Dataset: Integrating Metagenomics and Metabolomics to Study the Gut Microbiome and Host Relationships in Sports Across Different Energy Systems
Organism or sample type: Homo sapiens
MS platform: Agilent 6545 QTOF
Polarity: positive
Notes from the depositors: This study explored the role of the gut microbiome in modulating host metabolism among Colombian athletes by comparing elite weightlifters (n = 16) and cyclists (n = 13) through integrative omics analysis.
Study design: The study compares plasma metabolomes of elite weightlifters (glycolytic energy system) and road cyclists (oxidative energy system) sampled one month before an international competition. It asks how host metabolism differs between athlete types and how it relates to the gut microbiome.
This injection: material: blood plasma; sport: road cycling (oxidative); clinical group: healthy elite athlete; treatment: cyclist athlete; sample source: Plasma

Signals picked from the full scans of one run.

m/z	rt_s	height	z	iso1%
379.785	1136	1.5e3	-	-
128.962	1136	1.3e3	-	-
71.962	1137	1.3e3	-	-
307.799	1137	1.1e3	-	-
217.859	1138	2.1e3	-	-
98.951	1138	1.5e3	-	-
597.643	1138	1.2e3	-	-
113.975	1138	1.8e3	-	-
320.792	1138	1.4e3	-	-
128.951	1139	7.5e3	-	-
71.940	1139	6.9e3	-	-
361.794	1139	1.8e3	-	-
55.942	1139	1.6e3	-	-
177.884	1139	1.4e3	-	-
53.939	1139	1.3e3	-	-
74.946	1139	1.2e3	-	-
205.860	1139	1.1e3	-	-
454.787	1140	3.0e3	-	-
99.936	1140	1.5e3	-	-
319.794	1140	1.5e3	-	-
79.006	1140	1.4e3	-	-
99.958	1141	6.0e3	-	-
316.796	1141	2.0e3	-	-
97.008	1141	1.8e3	-	-
406.791	1141	1.7e3	-	-
150.928	1141	1.1e3	-	-
480.716	1142	2.0e3	-	-
478.720	1142	1.3e3	-	-
410.790	1142	1.2e3	-	-
103.955	1142	1.1e3	-	-
235.870	1143	3.6e3	-	-
96.961	1143	2.1e3	-	-
102.092	1143	1.5e3	-	-
470.809	1143	1.1e3	-	-
233.875	1143	1.0e3	-	-
71.949	1144	3.9e3	-	-
471.794	1144	1.6e3	-	-
262.857	1144	1.6e3	-	-
671.645	1144	1.4e3	-	-
70.951	1144	1.3e3	-	-
